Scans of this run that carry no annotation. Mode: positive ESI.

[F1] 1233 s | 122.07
|m/z|相対強度 [%]|
|:---|:---|
|82.0530|100|
|122.0714|11|
|81.0453|4|
|83.0609|3|
|95.0609|2|
|104.0710|1|
|56.0503|1|
|54.0346|1|

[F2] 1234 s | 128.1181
|m/z|相対強度 [%]|
|:---|:---|
|111.0918|100|
|70.0658|60|
|85.0765|60|
|59.0611|42|
|85.0401|36|
|87.0557|30|
|126.1025|23|
|128.1181|19|
|126.0663|17|
|84.0813|17|
|60.0451|13|
|83.0608|11|
|109.0762|11|
|68.0501|11|
|112.0949|8|
|86.0605|8|
|58.0659|8|
|88.0761|7|

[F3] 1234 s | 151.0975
|m/z|相対強度 [%]|
|:---|:---|
|151.0975|100|
|110.0715|98|
|111.0794|66|
|109.0764|55|
|67.0297|49|
|89.0601|37|
|149.0817|37|
|124.0870|35|
|68.0501|30|
|69.0453|29|
|108.0685|25|
|134.0710|24|
|83.0608|23|
|111.0914|23|
|110.0836|17|
|122.0716|16|
|70.0658|15|
|88.0046|15|

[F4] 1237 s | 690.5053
|m/z|相対強度 [%]|
|:---|:---|
|95.0859|100|
|81.0703|82|
|71.0861|74|
|57.0706|65|
|83.0860|64|
|69.0705|61|
|85.1016|51|
|109.1013|50|
|67.0548|50|
|97.1015|48|
|121.1012|34|
|135.1166|32|
|123.1168|26|
|111.1169|20|
|549.4877|17|
|55.0550|17|
|280.2625|16|
|93.0703|16|

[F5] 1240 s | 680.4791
|m/z|相対強度 [%]|
|:---|:---|
|495.2647|100|
|439.2021|52|
|496.2681|34|
|440.2056|14|
|383.1397|12|
|551.3274|11|
|57.0707|6|
|552.3314|4|
|384.1419|3|
|327.0768|3|
|115.0866|2|
|497.2734|2|
|95.0858|2|
|83.0860|2|

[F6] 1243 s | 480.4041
|m/z|相対強度 [%]|
|:---|:---|
|106.0501|100|
|60.0451|50|
|88.0397|17|
|95.0859|10|
|81.0703|9|
|67.0549|7|
|109.1015|5|
|83.0859|3|
|69.0705|3|
|57.0706|2|
|107.0534|2|
|121.1013|2|
|97.1015|2|
|93.0703|2|
|71.0862|2|
|123.1167|2|
|461.4268|2|
|107.0855|2|

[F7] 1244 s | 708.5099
|m/z|相対強度 [%]|
|:---|:---|
|495.2647|100|
|439.2022|50|
|496.2681|32|
|551.3279|14|
|440.2058|14|
|383.1397|11|
|552.3304|5|
|57.0706|5|
|384.1439|3|
|497.2705|2|
|327.0772|2|

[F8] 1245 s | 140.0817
|m/z|相対強度 [%]|
|:---|:---|
|98.0716|100|
|140.0815|87|
|58.0295|64|
|99.0556|63|
|100.0760|59|
|138.1022|56|
|122.0713|48|
|97.0764|26|
|98.0478|24|
|56.0502|21|
|95.0607|19|
|99.0921|16|
|59.0611|15|
|123.0916|11|
|82.0655|10|
|70.0658|9|
|57.0454|9|
|121.0759|9|

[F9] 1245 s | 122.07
|m/z|相対強度 [%]|
|:---|:---|
|82.0530|100|
|122.0714|12|
|81.0452|4|
|83.0608|3|
|95.0608|2|
|104.0707|2|
|56.0504|1|

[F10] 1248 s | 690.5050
|m/z|相対強度 [%]|
|:---|:---|
|95.0859|100|
|81.0704|88|
|71.0861|77|
|57.0706|70|
|83.0860|68|
|69.0705|55|
|109.1013|54|
|85.1015|49|
|97.1015|47|
|67.0549|46|
|121.1011|36|
|135.1166|31|
|123.1169|29|
|93.0703|19|
|55.0550|18|
|111.1171|16|
|549.4856|16|
|137.1322|15|

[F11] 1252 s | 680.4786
|m/z|相対強度 [%]|
|:---|:---|
|495.2649|100|
|439.2023|49|
|496.2681|31|
|440.2056|14|
|383.1396|12|
|551.3271|11|
|552.3303|5|
|57.0707|4|
|384.1416|3|
|327.0767|2|
|497.2704|2|
|95.0860|1|
|115.0863|1|

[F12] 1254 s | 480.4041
|m/z|相対強度 [%]|
|:---|:---|
|106.0501|100|
|60.0451|46|
|88.0398|17|
|81.0704|11|
|95.0859|10|
|67.0549|7|
|109.1014|5|
|83.0861|4|
|121.1013|3|
|69.0705|3|
|107.0535|3|
|57.0707|3|
|97.1015|3|
|71.0862|2|
|133.1010|2|
|461.4269|2|
|93.0704|2|
|123.1168|2|

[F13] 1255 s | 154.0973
|m/z|相対強度 [%]|
|:---|:---|
|112.0871|100|
|110.0715|50|
|95.0608|45|
|111.0918|45|
|154.0970|42|
|136.0867|35|
|70.0658|35|
|152.1178|32|
|109.0763|31|
|152.0816|27|
|112.0508|26|
|114.1027|24|
|98.0478|21|
|85.0765|17|
|72.0814|17|
|113.0712|17|
|83.0609|17|
|139.0739|16|

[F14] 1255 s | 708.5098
|m/z|相対強度 [%]|
|:---|:---|
|495.2646|100|
|439.2021|52|
|496.2676|33|
|551.3268|13|
|440.2057|13|
|383.1392|12|
|552.3306|5|
|57.0706|5|
|384.1429|2|
|497.2722|2|
|327.0777|2|

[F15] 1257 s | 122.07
|m/z|相対強度 [%]|
|:---|:---|
|82.0530|100|
|122.0714|12|
|81.0452|4|
|83.0607|4|
|95.0607|2|
|104.0708|2|
|56.0503|1|

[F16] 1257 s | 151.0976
|m/z|相対強度 [%]|
|:---|:---|
|110.0715|100|
|151.0974|99|
|109.0763|70|
|111.0795|53|
|134.0710|48|
|67.0297|41|
|149.0815|36|
|124.0869|34|
|69.0454|30|
|89.0601|29|
|111.0917|25|
|110.0837|22|
|68.0501|21|
|111.0674|21|
|83.0608|19|
|93.0450|17|
|70.0658|17|
|112.0876|15|

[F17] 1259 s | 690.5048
|m/z|相対強度 [%]|
|:---|:---|
|95.0859|100|
|81.0704|83|
|71.0862|77|
|57.0707|73|
|83.0860|71|
|69.0705|60|
|109.1014|52|
|85.1017|49|
|67.0549|48|
|97.1015|48|
|121.1013|36|
|123.1169|32|
|135.1167|31|
|55.0550|20|
|111.1170|17|
|93.0703|17|
|549.4864|16|
|137.1323|16|

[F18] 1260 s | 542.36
|m/z|相対強度 [%]|
|:---|:---|
|499.3149|100|
|176.9920|56|
|500.3180|33|
|481.3044|12|
|195.0026|7|
|419.3488|7|
|145.9975|5|
|120.9661|5|
|482.3089|4|
|501.3253|3|
|420.3519|3|
|254.0507|2|
|177.9956|2|
|252.8755|1|
|540.4013|1|
|218.0183|1|
|264.2682|1|

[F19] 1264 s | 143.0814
|m/z|相対強度 [%]|
|:---|:---|
|101.0712|100|
|85.0401|47|
|59.0611|39|
|121.9661|22|
|84.0448|10|
|60.0451|10|
|143.0813|7|
|72.0814|7|
|100.0761|6|
|83.0609|6|
|58.0659|5|
|100.0871|5|
|102.0745|5|
|102.0667|4|
|125.0707|4|
|100.1124|3|
|141.1028|3|
|86.0605|3|

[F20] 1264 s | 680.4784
|m/z|相対強度 [%]|
|:---|:---|
|495.2643|100|
|439.2019|50|
|496.2675|34|
|440.2054|15|
|383.1396|14|
|551.3272|11|
|57.0706|6|
|552.3304|5|
|384.1420|3|
|327.0765|2|
|497.2714|2|
|115.0864|1|
|95.0857|1|
|81.0704|1|

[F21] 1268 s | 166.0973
|m/z|相対強度 [%]|
|:---|:---|
|124.0869|100|
|148.0866|39|
|107.0606|29|
|166.0972|24|
|125.0709|8|
|125.0905|6|
|149.0908|4|
|83.0608|4|
|84.0449|3|
|108.0640|2|
|125.0823|2|

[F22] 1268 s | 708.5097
|m/z|相対強度 [%]|
|:---|:---|
|495.2646|100|
|439.2021|49|
|496.2682|32|
|551.3275|15|
|440.2057|14|
|383.1398|12|
|552.3309|6|
|57.0707|5|
|73.0290|4|
|435.3199|3|
|384.1430|3|
|90.9771|2|
|167.9798|2|
|327.0775|2|
|497.2709|2|
|607.3901|1|
|158.9635|1|
|185.9899|1|

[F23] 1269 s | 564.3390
|m/z|相対強度 [%]|
|:---|:---|
|503.2860|100|
|167.9794|78|
|504.2892|30|
|124.9375|17|
|62.9824|12|
|310.3098|5|
|282.2785|5|
|185.9899|4|
|142.9479|3|
|521.2979|3|
|564.3373|2|
|505.2944|2|
|133.1011|2|
|168.9830|2|
|95.0859|2|
|89.0601|2|
|59.0611|2|
|101.0713|2|

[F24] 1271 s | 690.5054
|m/z|相対強度 [%]|
|:---|:---|
|95.0859|100|
|81.0704|81|
|71.0862|77|
|57.0706|74|
|83.0860|68|
|69.0705|59|
|109.1013|52|
|67.0549|49|
|85.1016|47|
|97.1015|44|
|121.1011|41|
|123.1169|31|
|135.1168|31|
|55.0550|20|
|93.0703|17|
|107.0857|16|
|111.1170|16|
|549.4874|15|

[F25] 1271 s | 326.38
|m/z|相対強度 [%]|
|:---|:---|
|326.3772|100|
|98.9845|10|
|90.9771|7|
|80.9484|2|
|174.9918|2|
|89.0602|2|
|186.2217|1|
|133.0856|1|
|82.9454|1|
|184.0242|1|

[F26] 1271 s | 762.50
|m/z|相対強度 [%]|
|:---|:---|
|101.0712|100|
|167.9794|76|
|59.0611|44|
|441.2366|35|
|185.9900|29|
|124.9375|25|
|463.2183|19|
|506.2611|18|
|301.2106|16|
|415.2209|14|
|762.5002|12|
|184.0730|11|
|176.9919|11|
|437.2031|10|
|60.0452|9|
|327.2263|9|
|480.2462|9|
|442.2404|8|

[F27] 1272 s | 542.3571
|m/z|相対強度 [%]|
|:---|:---|
|176.9921|100|
|499.3146|29|
|120.9662|21|
|195.0027|11|
|130.0863|11|
|145.9976|9|
|500.3183|9|
|419.3481|7|
|481.3059|4|
|104.1072|4|
|85.0288|3|
|177.9955|2|
|73.0290|2|
|123.1167|2|
|97.0264|1|
|64.9781|1|
|81.0702|1|
|184.8880|1|

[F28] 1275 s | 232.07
|m/z|相対強度 [%]|
|:---|:---|
|230.1396|100|
|148.0866|7|
|124.0870|5|
|150.0661|5|
|189.1126|4|
|190.0966|3|
|83.0608|3|
|232.0704|3|
|149.0704|2|
|82.0656|2|
|107.9673|2|
|107.0605|2|
|149.0823|2|
|129.0543|1|

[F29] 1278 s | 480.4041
|m/z|相対強度 [%]|
|:---|:---|
|106.0501|100|
|104.1073|66|
|60.0451|45|
|88.0398|19|
|184.0731|15|
|95.0859|11|
|81.0704|10|
|86.0969|8|
|67.0549|7|
|109.1015|6|
|83.0859|5|
|124.9999|5|
|69.0705|4|
|57.0707|4|
|71.0861|4|
|97.1015|4|
|60.0815|3|
|123.1170|3|

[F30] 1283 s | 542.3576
|m/z|相対強度 [%]|
|:---|:---|
|176.9920|100|
|499.3148|27|
|104.1073|27|
|120.9662|20|
|195.0027|11|
|145.9976|11|
|500.3177|9|
|419.3489|7|
|184.0731|7|
|481.3045|5|
|86.0967|4|
|130.0862|4|
|177.9959|3|
|124.9999|3|
|85.0287|1|
|97.0262|1|
|81.0704|1|
|420.3501|1|

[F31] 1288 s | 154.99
|m/z|相対強度 [%]|
|:---|:---|
|89.0024|100|
|98.0076|80|
|101.0113|60|
|112.0181|31|
|90.0011|26|
|99.0063|18|
|117.9596|15|
|135.9699|12|
|79.9969|12|
|110.0166|12|
|91.0010|11|
|113.9638|11|
|140.9752|11|
|113.0168|10|
|100.0062|8|
|102.0111|7|
|115.9641|7|
|131.9741|6|

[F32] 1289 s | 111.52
|m/z|相対強度 [%]|
|:---|:---|
|88.0047|100|
|97.0099|93|
|98.0076|57|
|89.0023|48|
|87.0045|43|
|96.0096|10|
|107.0128|9|
|106.0150|9|
|90.0010|5|
|99.0063|4|
|78.0285|2|

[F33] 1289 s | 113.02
|m/z|相対強度 [%]|
|:---|:---|
|97.0100|100|
|88.0046|96|
|98.0076|89|
|89.0024|79|
|73.0475|31|
|99.0067|9|
|91.0575|9|
|90.0015|7|
|111.0918|7|
|79.0000|6|
|106.0151|5|
|74.8840|4|

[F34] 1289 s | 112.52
|m/z|相対強度 [%]|
|:---|:---|
|88.0046|100|
|97.0098|92|
|89.0022|52|
|98.0075|43|
|73.0473|12|
|90.0011|11|
|91.0578|9|
|107.0126|5|
|99.0062|5|
|106.0150|3|
|69.0706|2|

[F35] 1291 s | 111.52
|m/z|相対強度 [%]|
|:---|:---|
|88.0047|100|
|97.0099|92|
|89.0023|47|
|98.0075|37|
|87.0044|20|
|106.0150|9|
|90.0011|6|
|99.0063|3|
|57.9355|3|
|96.0094|2|
|78.9991|2|
|107.0124|2|

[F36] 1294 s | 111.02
|m/z|相対強度 [%]|
|:---|:---|
|97.0099|100|
|88.0047|93|
|98.0075|43|
|89.0024|40|
|87.0046|24|
|96.0095|5|
|106.0153|5|
|109.0763|4|
|107.0128|3|
|77.9242|2|
|61.0130|2|
|55.9465|2|

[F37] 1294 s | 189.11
|m/z|相対強度 [%]|
|:---|:---|
|189.1133|100|
|148.0867|51|
|119.9754|42|
|121.9729|30|
|107.0606|28|
|116.9519|16|
|118.9675|16|
|134.9622|14|
|118.9494|14|
|136.9598|12|
|163.9647|11|
|165.9621|10|
|149.0231|10|
|120.9761|9|
|117.9595|9|
|120.9648|8|
|88.0221|8|
|119.9576|8|

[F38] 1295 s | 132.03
|m/z|相対強度 [%]|
|:---|:---|
|88.0047|100|
|97.0099|79|
|89.0024|46|
|98.0076|37|
|115.9643|23|
|117.9597|9|
|90.0012|7|
|87.0044|7|
|106.0150|6|
|99.0063|6|
|116.9721|5|
|78.9993|4|
|100.0146|4|
|107.0127|3|
|111.0206|3|
|101.0118|3|
|118.9675|2|
|113.9637|2|

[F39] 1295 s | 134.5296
|m/z|相対強度 [%]|
|:---|:---|
|89.0023|100|
|98.0076|88|
|90.0011|27|
|99.0062|26|
|117.9596|23|
|101.0113|9|
|100.0062|8|
|91.0009|8|
|107.0127|6|
|118.9675|6|
|119.9573|6|
|110.0166|3|
|79.9968|3|
|88.0220|3|
|112.0179|2|
|108.0118|2|
|102.0105|2|
|118.9599|2|

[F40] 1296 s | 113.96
|m/z|相対強度 [%]|
|:---|:---|
|89.0024|100|
|98.0075|89|
|90.0010|33|
|99.0063|24|
|73.0474|20|
|91.0577|14|
|91.0007|8|
|107.0125|6|
|74.0605|4|
|71.0296|4|
|100.0061|4|
|95.9617|3|

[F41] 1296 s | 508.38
|m/z|相対強度 [%]|
|:---|:---|
|184.0730|100|
|124.9998|25|
|508.3745|7|
|262.2527|4|
|492.3787|3|
|181.0250|2|
|240.0988|1|

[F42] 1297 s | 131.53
|m/z|相対強度 [%]|
|:---|:---|
|88.0046|100|
|97.0098|79|
|89.0023|42|
|98.0075|33|
|115.9642|20|
|87.0045|15|
|117.9596|9|
|106.0150|6|
|100.0148|5|
|116.9723|5|
|113.9637|4|
|78.9991|3|
|107.0128|3|
|101.0115|3|
|111.0203|3|
|96.0095|2|
|118.9672|2|
|79.9971|1|

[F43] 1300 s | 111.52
|m/z|相対強度 [%]|
|:---|:---|
|97.0099|100|
|88.0047|100|
|87.0045|72|
|89.0023|49|
|98.0075|45|
|96.0099|17|
|99.0064|5|
|106.0150|5|
|90.0013|3|
|77.9992|3|

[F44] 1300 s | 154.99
|m/z|相対強度 [%]|
|:---|:---|
|98.0076|100|
|89.0023|94|
|101.0114|60|
|113.9638|54|
|99.0063|28|
|90.0010|24|
|131.9741|24|
|112.0181|21|
|72.9377|21|
|117.9596|20|
|115.9641|19|
|110.0167|18|
|135.9697|15|
|79.9967|13|
|140.9751|11|
|100.0061|9|
|102.0108|9|
|113.0168|9|

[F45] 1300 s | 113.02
|m/z|相対強度 [%]|
|:---|:---|
|97.0099|100|
|98.0075|99|
|88.0047|95|
|89.0024|69|
|90.0009|11|
|99.0063|11|
|73.0474|9|
|106.0153|7|
|51.9195|4|
|50.0568|4|

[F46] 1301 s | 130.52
|m/z|相対強度 [%]|
|:---|:---|
|88.0046|100|
|97.0098|80|
|87.0045|31|
|115.9642|20|
|113.9638|7|
|106.0150|7|
|116.9723|4|
|96.0097|4|
|78.9991|4|
|89.0023|4|
|100.0146|3|
|98.0073|3|
|111.0202|2|
|77.9993|2|
|86.0067|2|
|109.0195|1|

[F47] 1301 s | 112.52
|m/z|相対強度 [%]|
|:---|:---|
|88.0047|100|
|97.0099|89|
|89.0024|55|
|98.0077|43|
|99.0063|14|
|90.0013|11|
|73.0475|5|
|91.0581|4|
|106.0147|4|

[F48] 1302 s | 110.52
|m/z|相対強度 [%]|
|:---|:---|
|87.0045|100|
|88.0047|100|
|97.0099|89|
|98.0077|39|
|89.0024|33|
|96.0097|23|
|106.0151|10|
|77.9994|3|
|107.0126|3|
|108.9574|2|
|72.9379|2|
|86.0064|2|
|99.1234|2|

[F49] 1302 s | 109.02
|m/z|相対強度 [%]|
|:---|:---|
|87.0045|100|
|96.0097|19|
|88.0047|8|
|86.0069|7|
|97.0098|5|
|77.9993|4|
|72.9377|2|

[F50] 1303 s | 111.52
|m/z|相対強度 [%]|
|:---|:---|
|87.0045|100|
|88.0047|94|
|97.0099|82|
|89.0024|45|
|98.0076|34|
|96.0096|18|
|90.0011|9|
|99.0063|8|
|106.0152|8|
|107.0121|3|
|78.9999|2|
|72.9376|2|
|76.9893|2|
|75.0225|2|

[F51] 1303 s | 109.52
|m/z|相対強度 [%]|
|:---|:---|
|87.0045|100|
|97.0099|68|
|88.0047|66|
|96.0098|19|
|106.0150|9|
|77.9993|6|
|86.0069|6|
|78.9989|1|
|72.9380|1|

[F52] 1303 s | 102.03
|m/z|相対強度 [%]|
|:---|:---|
|100.0761|100|
|59.0611|39|
|60.0451|10|
|58.0295|4|
|69.0342|3|
|61.0404|2|

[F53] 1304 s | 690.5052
|m/z|相対強度 [%]|
|:---|:---|
|95.0860|100|
|81.0704|81|
|71.0862|70|
|83.0861|68|
|57.0707|67|
|69.0706|56|
|109.1014|46|
|85.1017|44|
|67.0549|44|
|97.1016|43|
|121.1013|36|
|135.1168|29|
|123.1170|27|
|55.0550|19|
|111.1171|18|
|93.0703|17|
|137.1324|15|
|549.4869|15|

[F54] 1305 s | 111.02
|m/z|相対強度 [%]|
|:---|:---|
|87.0044|100|
|97.0098|72|
|88.0047|71|
|89.0024|34|
|98.0076|31|
|96.0097|18|
|106.0153|3|
|72.9377|3|
|109.0759|2|
|86.0069|2|
|107.0130|2|

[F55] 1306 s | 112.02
|m/z|相対強度 [%]|
|:---|:---|
|88.0047|100|
|97.0099|92|
|87.0044|88|
|89.0024|43|
|98.0075|42|
|96.0096|23|
|90.0012|7|
|106.0149|6|
|99.0068|4|
|107.0129|4|
|62.9578|3|

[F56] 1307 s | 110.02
|m/z|相対強度 [%]|
|:---|:---|
|87.0045|100|
|88.0047|52|
|97.0099|51|
|96.0097|19|
|77.9991|5|
|86.0068|5|
|106.0150|3|
|89.0025|2|

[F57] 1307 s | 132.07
|m/z|相対強度 [%]|
|:---|:---|
|88.0047|100|
|97.0099|86|
|87.0045|47|
|89.0024|46|
|98.0076|40|
|115.9642|23|
|113.9639|11|
|117.9597|10|
|96.0098|8|
|106.0151|7|
|90.0010|6|
|99.0062|6|
|116.9722|5|
|78.9992|4|
|107.0129|4|
|100.0147|3|
|101.0114|3|
|111.0205|3|

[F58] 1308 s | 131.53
|m/z|相対強度 [%]|
|:---|:---|
|88.0047|100|
|97.0099|85|
|87.0045|49|
|89.0024|41|
|98.0076|38|
|115.9642|20|
|113.9639|13|
|96.0097|9|
|117.9598|7|
|106.0150|6|
|116.9722|5|
|100.0146|5|
|78.9991|4|
|107.0129|3|
|101.0114|3|
|77.9993|2|
|111.0206|2|
|86.0068|2|

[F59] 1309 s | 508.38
|m/z|相対強度 [%]|
|:---|:---|
|184.0730|100|
|124.9998|26|
|508.3750|6|
|492.3788|3|
|262.2527|2|
|181.0251|1|

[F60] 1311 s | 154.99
|m/z|相対強度 [%]|
|:---|:---|
|89.0024|100|
|98.0076|83|
|113.9639|83|
|101.0113|39|
|131.9742|32|
|72.9378|30|
|99.0064|21|
|90.0011|21|
|117.9596|17|
|115.9642|15|
|112.0182|14|
|135.9698|10|
|110.0167|9|
|140.9749|9|
|79.9968|7|
|107.0129|7|
|102.0107|6|
|90.9482|6|

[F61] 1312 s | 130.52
|m/z|相対強度 [%]|
|:---|:---|
|88.0047|100|
|97.0099|89|
|87.0045|53|
|115.9642|20|
|113.9638|14|
|96.0097|10|
|106.0150|7|
|116.9722|5|
|98.0076|4|
|111.0203|4|
|78.9992|4|
|89.0024|3|
|77.9992|3|
|100.0146|3|
|86.0068|3|
|85.0072|2|
|112.9671|2|
|85.0403|2|

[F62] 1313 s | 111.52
|m/z|相対強度 [%]|
|:---|:---|
|87.0044|100|
|88.0046|85|
|97.0098|78|
|89.0022|43|
|98.0074|40|
|96.0097|16|
|106.0149|7|
|90.0014|4|
|99.0065|4|
|72.9376|3|

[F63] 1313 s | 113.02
|m/z|相対強度 [%]|
|:---|:---|
|88.0046|100|
|97.0098|98|
|98.0076|68|
|71.0297|58|
|89.0023|54|
|80.0348|23|
|73.0473|18|
|99.0063|17|
|90.0012|16|
|91.0579|7|
|106.0150|5|
|100.0061|4|
|91.0009|4|
|58.9765|3|
|52.9869|3|

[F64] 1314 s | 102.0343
|m/z|相対強度 [%]|
|:---|:---|
|100.0760|100|
|59.0611|31|
|60.0451|8|
|56.9656|4|
|58.0295|4|
|69.0342|2|
|61.0405|2|
|79.0184|1|
|88.0238|1|

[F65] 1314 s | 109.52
|m/z|相対強度 [%]|
|:---|:---|
|87.0045|100|
|88.0047|73|
|97.0099|67|
|96.0098|17|
|106.0150|10|
|77.9993|5|
|86.0069|4|
|72.9376|3|

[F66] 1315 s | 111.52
|m/z|相対強度 [%]|
|:---|:---|
|87.0045|100|
|88.0047|79|
|97.0098|78|
|89.0023|41|
|98.0075|38|
|96.0097|17|
|106.0148|8|
|90.0009|4|
|99.0062|3|
|77.9992|3|
|107.0128|2|
|70.0659|2|

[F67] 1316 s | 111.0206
|m/z|相対強度 [%]|
|:---|:---|
|87.0045|100|
|97.0099|96|
|88.0047|92|
|89.0024|47|
|98.0075|36|
|96.0098|20|
|77.9990|7|
|106.0150|7|
|109.0764|3|
|78.9993|2|
|69.9915|2|

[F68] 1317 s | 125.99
|m/z|相対強度 [%]|
|:---|:---|
|124.0870|100|
|83.0608|5|
|84.0448|4|
|84.9603|4|
|90.0199|2|
|107.0605|2|

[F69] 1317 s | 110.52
|m/z|相対強度 [%]|
|:---|:---|
|87.0045|100|
|88.0047|84|
|97.0099|78|
|98.0075|41|
|89.0025|31|
|96.0098|15|
|106.0150|10|
|86.0068|3|
|77.9992|2|
|78.9988|2|
|57.9356|1|
|107.0130|1|
|74.9985|1|
|61.9439|1|

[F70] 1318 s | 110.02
|m/z|相対強度 [%]|
|:---|:---|
|87.0045|100|
|97.0099|86|
|88.0047|81|
|96.0096|21|
|106.0151|7|
|77.9993|6|
|86.0067|3|
|98.0073|3|
|89.0024|3|
|74.9983|2|
|56.9654|1|
|72.9379|1|
|79.0184|1|
|108.0814|1|
|105.0152|1|

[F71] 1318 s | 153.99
|m/z|相対強度 [%]|
|:---|:---|
|88.0047|100|
|89.0024|89|
|97.0099|78|
|98.0076|69|
|101.0112|45|
|113.9638|41|
|100.0145|39|
|112.0180|26|
|131.9742|26|
|111.0206|25|
|90.0011|20|
|115.9642|17|
|99.0063|14|
|117.9597|13|
|133.9746|12|
|72.9377|12|
|138.9800|12|
|140.9752|11|

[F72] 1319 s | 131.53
|m/z|相対強度 [%]|
|:---|:---|
|88.0047|100|
|97.0099|89|
|89.0024|40|
|98.0076|39|
|87.0044|39|
|115.9642|21|
|113.9639|9|
|117.9596|8|
|106.0151|6|
|96.0097|6|
|116.9721|5|
|100.0146|5|
|78.9992|5|
|107.0128|3|
|118.9674|3|
|111.0208|2|
|57.0342|2|
|112.9672|2|

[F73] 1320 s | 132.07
|m/z|相対強度 [%]|
|:---|:---|
|88.0047|100|
|97.0099|91|
|89.0024|45|
|98.0076|43|
|87.0045|36|
|115.9642|22|
|117.9597|10|
|113.9638|9|
|106.0150|8|
|99.0064|5|
|90.0011|5|
|96.0098|5|
|116.9721|5|
|100.0145|4|
|107.0128|3|
|78.9992|3|
|101.0114|2|
|77.9991|2|

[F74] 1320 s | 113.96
|m/z|相対強度 [%]|
|:---|:---|
|71.0297|100|
|80.0349|37|
|98.0076|34|
|89.0024|30|
|73.0474|19|
|91.0578|16|
|72.0284|12|
|90.0013|9|
|69.0705|8|
|99.0062|6|
|62.0245|5|
|91.0013|5|
|81.0335|5|
|100.0060|5|
|74.0605|4|
|107.0127|4|
|89.0399|2|
|100.0242|2|

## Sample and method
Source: Nostoc punctiforme
MS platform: Q Exactive
Preparation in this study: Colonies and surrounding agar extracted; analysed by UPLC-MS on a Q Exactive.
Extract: colony and surrounding agar
Medium: BG11 agar (with nitrogen)
Genotype: pks2 knockout
Strain: ATCC 29133 (PCC 73102)
Study: Nostoc punctiforme ATCC 29133
